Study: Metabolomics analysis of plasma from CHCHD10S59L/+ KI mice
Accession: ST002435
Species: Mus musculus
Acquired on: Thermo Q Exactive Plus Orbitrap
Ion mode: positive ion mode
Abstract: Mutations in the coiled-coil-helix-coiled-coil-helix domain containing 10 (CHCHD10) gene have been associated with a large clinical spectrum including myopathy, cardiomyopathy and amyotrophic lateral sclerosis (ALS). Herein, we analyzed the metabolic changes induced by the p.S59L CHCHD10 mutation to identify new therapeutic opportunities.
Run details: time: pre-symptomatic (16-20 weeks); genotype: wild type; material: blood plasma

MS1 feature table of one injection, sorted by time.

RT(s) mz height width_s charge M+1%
714 499.857 2.7e5 2 - -
714 482.830 2.7e5 2 1 43
715 466.222 2.4e5 4 1 27
715 624.353 3.5e5 10 1 33
715 86.061 5.0e5 1 - -
716 483.805 3.3e5 5 2 60
716 86.061 5.5e5 5 - -
717 489.805 3.3e5 5 2 51
717 60.045 5.0e5 258 - -
718 303.885 4.6e5 1 - -
719 114.092 5.0e5 16 - -
719 482.779 3.9e5 4 2 59
719 112.076 4.9e5 4 - -
719 241.155 2.5e5 37 - -
719 570.342 1.1e6 23 1 30
719 461.756 2.7e5 4 2 58
720 61.041 4.6e5 1 - -
722 139.988 8.5e5 9 - -
722 489.787 2.9e5 5 - -
723 61.041 4.8e5 1 - -
723 184.074 3.2e5 6 - -
724 454.221 3.8e5 11 - -
727 495.787 3.2e5 5 - -
728 496.795 4.7e5 5 2 52
728 456.781 2.7e5 4 2 55
728 112.076 5.2e5 7 - -
729 139.988 5.0e5 22 - -
729 475.283 3.8e5 4 - -
730 104.108 1.3e6 2 1 6
730 61.041 4.8e5 3 - -
730 474.782 5.7e5 9 - -
730 86.061 5.4e5 10 - -
732 61.041 5.0e5 2 - -
733 61.041 4.4e5 2 - -
733 114.092 5.3e5 10 - -
736 469.771 3.8e5 4 - -
736 184.074 3.7e5 6 - -
736 86.061 5.8e5 3 - -
736 497.802 2.8e5 4 2 73
736 481.755 4.7e5 4 2 64
737 72.082 3.7e5 70 - -
737 208.040 3.0e5 43 - -
738 104.108 5.0e5 1 - -
738 119.090 3.9e5 8 - -
738 86.061 5.1e5 1 1 8
738 490.794 5.8e5 4 2 65
738 489.787 4.0e5 5 2 67
739 84.960 6.7e5 44 - -
741 468.781 2.8e5 6 2 71
741 167.013 1.7e6 46 - -
741 125.987 1.3e6 48 - -
741 462.764 3.1e5 3 1 15
741 450.190 2.6e5 4 - -
741 475.771 1.2e6 6 2 53
742 482.779 6.9e5 6 2 59
742 461.774 5.6e5 7 2 55
742 441.758 2.0e6 11 2 53
742 476.779 1.0e6 4 2 54
743 86.061 5.4e5 7 - -
743 112.076 5.1e5 11 - -
744 119.090 3.7e5 8 1 10
744 414.190 2.9e5 4 1 16
745 408.179 7.8e5 5 - -
745 143.997 4.0e5 22 - -
746 61.041 5.0e5 7 - -
746 205.082 6.0e5 5 - -
746 148.043 5.3e5 4 - -
747 61.041 4.9e5 6 - -
747 452.206 2.8e5 5 - -
748 456.275 1.7e6 5 2 31
748 114.092 4.9e5 10 - -
750 184.170 3.0e5 6 1 16
750 483.787 1.1e6 5 2 48
750 440.750 5.4e5 9 2 47
751 422.195 5.1e5 4 1 23
752 143.997 3.7e5 24 - -
752 112.076 5.2e5 11 - -
754 476.779 1.4e6 10 2 65
754 475.771 8.9e5 5 2 64
754 398.159 2.8e5 9 - -
755 461.756 1.2e6 6 2 56
755 442.761 5.1e5 7 - -
755 114.092 5.0e5 8 - -
756 489.769 5.7e5 7 - -
756 448.749 5.1e5 5 2 66
756 104.108 8.1e5 27 - -
756 462.763 1.2e6 4 2 53
757 490.270 3.1e5 9 - -
758 146.981 5.3e5 51 - -
759 144.048 5.9e5 2 - -
759 480.201 2.9e5 5 - -
759 86.061 5.6e5 19 1 6
760 61.041 5.0e5 6 - -
761 448.260 4.2e5 13 - -
761 144.048 1.1e6 3 1 7
762 266.116 5.4e5 5 - -
763 114.092 5.1e5 5 - -
763 230.151 6.5e5 5 1 11
763 113.964 4.7e5 9 - -
764 424.174 3.0e5 3 1 18
